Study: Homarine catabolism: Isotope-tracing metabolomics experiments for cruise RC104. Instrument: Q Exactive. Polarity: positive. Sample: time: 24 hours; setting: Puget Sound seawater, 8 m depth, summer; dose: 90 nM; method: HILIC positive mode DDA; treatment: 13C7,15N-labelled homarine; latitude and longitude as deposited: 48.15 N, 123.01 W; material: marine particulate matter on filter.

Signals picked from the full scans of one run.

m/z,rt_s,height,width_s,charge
178.1225,1012,8.6e3,71,-
208.1906,1012,7.5e3,12,-
383.3991,1014,2.7e4,165,-
101.0255,1016,3.3e4,143,-
99.5314,1016,1.5e4,45,-
175.1228,1016,7.9e3,80,-
244.9343,1016,7.7e3,39,-
240.9854,1016,7.3e3,85,-
150.0266,1016,6.8e3,15,-
190.9562,1018,1.8e4,43,-
83.0380,1018,1.1e4,19,-
142.0037,1018,8.4e3,17,-
219.0473,1018,8.4e3,24,-
206.9338,1018,8.3e3,30,-
132.9659,1018,7.6e3,46,-
142.9962,1018,6.7e3,24,-
160.0227,1019,9.7e3,151,-
384.4024,1019,9.6e3,86,-
186.0358,1019,8.0e3,23,-
142.1226,1019,7.5e3,13,-
137.0559,1019,6.7e3,51,-
154.0048,1020,6.7e3,11,-
313.1430,1022,1.2e4,141,-
142.0475,1022,9.9e3,8,-
203.0065,1023,1.6e4,162,-
118.1227,1023,7.2e3,35,-
180.1090,1025,8.5e3,43,-
179.0102,1025,8.1e3,10,-
324.2165,1025,7.1e3,136,-
123.3943,1027,9.9e3,29,-
83.5364,1027,9.9e3,67,-
352.2590,1027,9.9e3,115,-
98.9845,1027,7.6e3,60,-
123.0151,1027,7.5e3,38,-
158.0147,1029,2.7e4,121,-
156.9825,1029,2.0e4,61,-
224.0365,1029,8.1e3,17,-
136.9498,1029,7.3e3,25,-
558.9171,1029,6.9e3,57,-
130.9328,1030,2.7e4,129,-
229.9497,1030,1.4e4,114,-
102.0222,1031,3.4e4,150,-
118.0351,1031,3.3e4,156,-
104.9081,1031,1.2e4,53,-
196.9751,1031,1.0e4,81,-
117.1024,1031,7.9e3,105,-
159.0156,1033,7.3e3,18,-
182.0338,1034,1.1e4,42,-
77.0392,1034,9.9e3,63,-
234.1850,1034,9.6e3,47,-
165.1465,1034,7.4e3,13,-
142.0479,1036,1.2e4,53,-
142.0031,1036,7.7e3,18,-
223.0207,1037,1.3e4,61,-
88.0882,1037,7.8e3,27,-
74.0929,1039,9.3e3,59,-
406.9168,1040,9.6e3,45,-
118.1228,1040,7.9e3,48,-
222.1123,1040,7.9e3,21,-
498.9498,1040,7.5e3,28,-
122.9698,1040,6.7e3,15,-
438.9972,1041,9.8e3,51,-
290.2686,1041,7.7e3,48,-
165.0507,1041,7.2e3,7,-
203.9555,1043,1.5e4,62,-
359.1382,1043,1.3e4,28,-
181.0413,1043,9.7e3,27,-
238.0346,1043,9.0e3,38,-
375.1156,1044,1.2e4,38,-
183.0806,1044,8.6e3,42,-
221.9866,1044,8.3e3,95,-
82.0531,1044,7.3e3,24,-
185.0258,1046,9.3e3,34,-
115.0948,1046,9.1e3,144,-
115.0589,1047,1.8e4,22,-
319.1142,1047,8.3e3,45,-
207.0726,1048,3.4e4,49,-
154.0048,1048,1.0e4,35,-
164.0336,1048,1.0e4,42,-
259.0081,1048,8.3e3,20,-
141.0138,1050,2.8e4,72,-
237.0006,1050,2.5e4,49,-
164.0803,1050,2.0e4,20,-
453.9736,1050,1.5e4,64,-
72.0853,1050,1.0e4,51,-
141.1133,1050,8.5e3,30,-
181.1625,1050,8.3e3,25,-
331.0105,1050,7.9e3,21,-
141.0220,1050,7.8e3,145,-
129.1023,1050,6.7e3,20,-
437.9962,1051,2.1e4,95,-
222.0239,1051,1.2e4,48,-
167.0126,1051,1.1e4,126,-
229.1989,1051,8.6e3,55,-
163.5243,1051,8.2e3,35,-
95.0188,1051,8.1e3,58,-
164.6119,1051,7.4e3,32,-
139.0281,1053,1.5e4,53,-
83.0657,1053,1.4e4,43,-
439.9936,1053,1.1e4,117,-
96.0448,1053,9.0e3,140,-
74.1011,1053,8.6e3,49,-
209.0518,1054,8.8e3,27,-
183.0333,1054,8.8e3,25,-
311.9550,1054,7.5e3,18,-
242.9955,1054,7.5e3,11,-
495.8826,1054,7.3e3,31,-
123.0153,1054,7.0e3,66,-
140.0148,1055,2.7e4,156,-
164.0533,1055,2.0e4,38,-
161.9987,1055,1.0e4,53,-
75.0941,1055,9.2e3,52,-
128.9535,1057,2.1e4,443,-
184.0372,1057,1.7e4,45,-
279.0010,1057,9.2e3,127,-
178.0824,1057,9.1e3,52,-
179.0538,1058,3.3e4,27,-
138.0274,1058,2.8e4,53,-
132.1019,1058,2.3e4,10,-
223.0500,1058,1.7e4,46,-
260.0009,1058,1.7e4,7,-
83.0561,1058,1.4e4,37,-
139.0074,1058,1.2e4,38,-
72.0775,1058,1.0e4,52,-
100.0509,1058,8.4e3,31,-
84.0579,1060,2.7e4,43,-
261.9459,1060,1.5e4,113,-
327.9434,1060,1.2e4,45,-
158.9860,1060,1.2e4,17,-
179.0102,1060,1.1e4,34,-
99.0920,1060,8.7e3,52,-
195.1223,1060,7.8e3,18,-
208.1906,1060,7.1e3,11,-
114.1046,1061,1.3e4,83,-
180.0727,1061,1.2e4,25,-
73.0784,1061,1.2e4,106,-
147.0076,1061,1.1e4,42,-
201.0299,1061,7.6e3,13,-
115.5573,1063,1.9e4,37,-
201.0011,1063,1.2e4,18,-
498.9144,1063,9.4e3,105,-
208.1694,1063,7.5e3,32,-
163.5244,1063,7.5e3,38,-
200.0341,1063,7.2e3,60,-
151.0963,1063,6.9e3,8,-
115.0602,1064,1.2e4,9,-
110.0603,1064,9.7e3,48,-
140.0167,1064,8.4e3,63,-
315.9982,1064,6.9e3,16,-
198.1276,1065,8.8e3,84,-
539.8725,1065,7.4e3,35,-
374.9616,1065,6.9e3,14,-
164.0801,1067,2.0e4,20,-
304.9366,1067,1.9e4,340,-
418.9514,1067,1.1e4,89,-
225.9839,1067,8.6e3,129,-
416.9774,1067,7.1e3,32,-
123.0489,1068,3.3e4,53,-
319.1143,1068,8.8e3,88,-
88.0888,1068,8.5e3,32,-
97.0400,1069,1.2e4,58,-
179.0636,1069,1.1e4,7,-
289.9580,1069,1.1e4,133,-
224.9872,1069,8.7e3,91,-
268.9769,1069,7.0e3,28,-
123.3941,1071,9.4e3,39,-
125.0469,1072,8.9e3,20,-
142.1226,1072,8.2e3,38,-
243.2065,1072,7.8e3,59,-
406.9169,1072,7.1e3,18,-
346.9495,1074,1.6e4,294,-
331.0104,1074,7.3e3,20,-
285.9883,1074,6.7e3,15,-
165.0507,1075,7.4e3,38,-
409.9839,1075,7.2e3,44,-
242.9956,1076,7.3e3,10,-
415.9810,1076,7.0e3,17,-
434.9291,1078,1.3e4,47,-
219.0472,1078,8.6e3,21,-
190.0497,1078,7.2e3,8,-
495.8826,1078,7.1e3,11,-
330.9749,1079,1.0e4,80,-
468.9045,1079,8.0e3,69,-
498.9499,1079,7.8e3,84,-
164.0531,1081,1.5e4,15,-
186.1851,1081,9.4e3,83,-
117.1136,1081,8.1e3,29,-
106.0528,1081,7.6e3,38,-
123.0316,1082,2.8e4,60,-
272.1424,1082,1.9e4,51,-
389.9052,1082,8.5e3,18,-
224.0365,1082,8.4e3,85,-
101.0349,1082,8.0e3,191,-
123.3944,1084,1.0e4,15,-
183.1603,1084,8.1e3,41,-
140.0167,1084,6.8e3,8,-
142.0477,1085,1.1e4,14,-
112.0507,1085,9.2e3,56,-
88.0892,1086,8.3e3,26,-
174.1236,1086,7.8e3,14,-
163.0753,1086,7.7e3,14,-
96.0529,1086,7.3e3,27,-
324.9676,1086,7.2e3,70,-
243.0163,1088,8.2e3,15,-
112.0873,1088,7.7e3,94,-
165.0638,1089,4.1e4,6,-
119.0397,1089,2.2e4,49,-
187.1262,1089,1.2e4,120,-
142.0478,1089,1.1e4,10,-
558.9171,1089,8.5e3,39,-
273.9393,1091,7.6e3,24,-
90.0554,1091,6.8e3,24,-
122.6880,1092,1.0e4,53,-
117.1024,1092,8.0e3,24,-
439.9935,1092,7.5e3,39,-
358.2009,1093,1.2e4,35,-
199.1691,1093,8.6e3,36,-
663.8604,1093,8.6e3,62,-
180.1090,1093,7.8e3,39,-
141.0055,1093,7.5e3,22,-
176.0254,1093,6.8e3,24,-
153.0505,1095,1.0e4,53,-
222.9523,1095,8.6e3,143,-
83.0177,1095,7.1e3,21,-
229.0720,1095,7.0e3,61,-
109.0763,1096,8.8e3,126,-
120.0326,1096,8.4e3,65,-
178.1225,1096,8.1e3,26,-
165.0639,1097,3.5e4,8,-
179.0636,1097,9.8e3,60,-
117.1137,1097,7.4e3,19,-
167.0431,1099,8.3e3,35,-
406.9167,1099,7.7e3,8,-
525.8929,1099,7.4e3,17,-
234.1850,1100,8.8e3,63,-
311.9548,1100,7.4e3,15,-
193.1334,1100,7.2e3,55,-
117.0660,1103,8.3e3,61,-
123.0153,1103,8.2e3,42,-
73.5323,1104,3.6e4,249,-
123.0552,1104,9.2e3,10,-
375.1157,1104,7.7e3,25,-
183.0333,1104,7.5e3,108,-
142.1226,1104,7.1e3,28,-
226.1799,1104,7.1e3,43,-
269.9737,1106,9.5e3,284,-
242.9955,1106,8.2e3,78,-
224.9788,1106,6.9e3,10,-
156.9825,1107,2.2e4,44,-
345.9155,1107,1.1e4,155,-
392.2871,1107,9.4e3,144,-
260.9118,1108,9.4e3,39,-
290.2685,1108,7.5e3,36,-
238.9505,1108,6.8e3,32,-
96.0529,1110,7.2e3,22,-
416.9777,1110,6.7e3,15,-
199.1885,1110,6.7e3,14,-
142.0479,1111,1.5e4,38,-
122.9697,1111,8.2e3,46,-
106.0378,1113,1.0e4,57,-
236.0737,1114,1.4e4,49,-
224.9872,1114,9.8e3,290,-
229.1989,1114,7.6e3,10,-
90.0554,1114,7.4e3,39,-
141.1133,1114,7.2e3,28,-
181.9941,1115,8.2e3,16,-
99.0920,1115,7.6e3,59,-
183.0349,1117,9.1e3,15,-
125.0470,1117,8.5e3,24,-
115.0949,1117,8.0e3,42,-
315.0033,1117,7.0e3,13,-
165.0638,1118,4.2e4,57,-
146.0810,1118,6.9e3,17,-
130.0863,1120,3.7e4,43,-
256.2631,1120,1.1e4,156,-
84.0813,1121,3.9e4,29,-
260.9969,1123,7.6e3,11,-
295.9775,1123,6.9e3,15,-
498.9145,1124,9.1e3,77,-
647.8829,1124,7.4e3,17,-
178.9625,1125,9.4e3,14,-
87.0558,1125,7.1e3,9,-
88.0887,1125,6.8e3,10,-
497.9179,1127,9.6e3,77,-
110.0603,1128,9.8e3,28,-
123.0152,1128,8.0e3,16,-
121.9731,1128,7.9e3,130,-
176.0253,1128,7.2e3,49,-
495.8827,1128,6.8e3,8,-
142.1225,1128,6.7e3,18,-
375.1159,1129,8.2e3,7,-
154.0048,1129,8.1e3,42,-
201.0299,1131,8.5e3,60,-
140.0167,1131,8.1e3,124,-
128.0706,1132,1.3e4,32,-
200.0341,1132,6.7e3,74,-
81.5211,1134,9.8e3,17,-
162.1276,1134,8.3e3,46,-
109.1014,1134,6.9e3,24,-
178.1225,1135,8.0e3,42,-
558.9173,1135,7.0e3,35,-
245.9684,1135,6.8e3,23,-
222.9523,1137,1.3e4,17,-
188.9232,1137,7.9e3,35,-
167.0431,1137,7.7e3,12,-
181.1626,1137,7.7e3,59,-
175.1229,1137,7.4e3,13,-
294.9785,1137,7.3e3,19,-
172.9583,1137,6.7e3,20,-
268.9769,1138,8.3e3,46,-
253.9520,1138,7.8e3,17,-
321.9006,1138,7.0e3,15,-
156.9825,1141,2.4e4,69,-
123.0151,1142,8.3e3,141,-
115.0602,1145,1.0e4,48,-
74.0329,1145,7.2e3,17,-
199.9958,1145,6.8e3,12,-
240.9854,1146,8.8e3,113,-
100.0509,1146,8.0e3,21,-
253.9521,1146,7.0e3,24,-
167.1065,1146,6.8e3,8,-
178.9626,1148,1.1e4,9,-
242.0194,1148,1.0e4,214,-
87.0558,1149,9.4e3,17,-
245.9683,1149,8.2e3,10,-
167.0126,1149,8.0e3,31,-
162.9289,1150,1.9e4,201,-
268.1540,1150,7.0e3,15,-
311.9549,1150,7.0e3,11,-
361.9189,1152,1.0e4,209,-
542.9396,1152,9.8e3,263,-
73.0783,1152,9.0e3,22,-
88.1125,1152,9.0e3,218,-
142.0036,1152,8.9e3,91,-
172.1160,1153,8.7e3,166,-
109.1014,1155,8.3e3,14,-
416.9776,1155,7.1e3,48,-
409.9836,1156,6.8e3,30,-
144.0308,1156,6.8e3,14,-
234.1850,1157,1.0e4,129,-
123.0654,1157,7.6e3,41,-
88.0886,1157,7.1e3,22,-
165.0508,1159,7.3e3,29,-
239.9846,1160,3.0e4,485,-
229.0720,1160,9.2e3,51,-
176.1158,1160,8.6e3,35,-
525.8925,1160,7.5e3,6,-
260.9970,1160,7.4e3,31,-
81.5211,1162,1.1e4,36,-
122.9697,1162,9.6e3,36,-
213.2813,1162,7.0e3,10,-
558.9171,1163,1.1e4,146,-
123.3942,1163,8.9e3,36,-
183.0336,1164,7.3e3,46,-
181.1626,1164,7.1e3,34,-
226.1799,1166,7.3e3,14,-
279.0010,1167,9.0e3,109,-
324.2165,1169,7.9e3,18,-
111.5410,1169,7.2e3,29,-
117.1023,1170,1.0e4,88,-
167.0613,1170,9.1e3,172,-
136.9498,1170,8.1e3,145,-
438.9972,1170,7.5e3,21,-
188.9232,1171,9.5e3,52,-
375.1156,1171,7.7e3,7,-
309.9534,1171,6.9e3,10,-
130.0975,1173,2.4e4,42,-
112.0872,1173,1.1e4,61,-
129.1135,1173,9.8e3,43,-
498.9500,1173,9.5e3,23,-
123.0154,1173,7.2e3,35,-
127.0978,1174,3.4e4,41,-
238.1146,1174,9.9e3,41,-
73.0773,1174,9.2e3,39,-
125.0470,1174,8.0e3,31,-
520.3546,1176,8.3e3,14,-
439.9938,1176,7.7e3,50,-
201.1344,1177,1.0e4,32,-
268.9769,1177,9.0e3,32,-
406.9167,1177,7.7e3,24,-
73.0778,1177,6.9e3,51,-
88.0890,1177,6.7e3,15,-
525.8929,1180,7.6e3,22,-
110.0603,1180,6.8e3,11,-
167.0126,1181,8.2e3,18,-
98.9887,1181,7.6e3,26,-
220.9898,1181,7.6e3,57,-
142.0018,1183,8.5e3,139,-
180.9974,1183,8.4e3,51,-
88.0887,1184,7.4e3,14,-
415.9810,1184,6.8e3,52,-
219.1086,1185,1.4e4,8,-
199.9959,1185,8.8e3,57,-
242.9955,1185,8.4e3,24,-
141.0050,1185,7.4e3,170,-
123.0552,1187,1.3e4,43,-
180.0728,1187,1.2e4,153,-
109.0763,1187,8.7e3,80,-
202.9215,1187,8.4e3,21,-
230.0843,1187,7.4e3,5,-
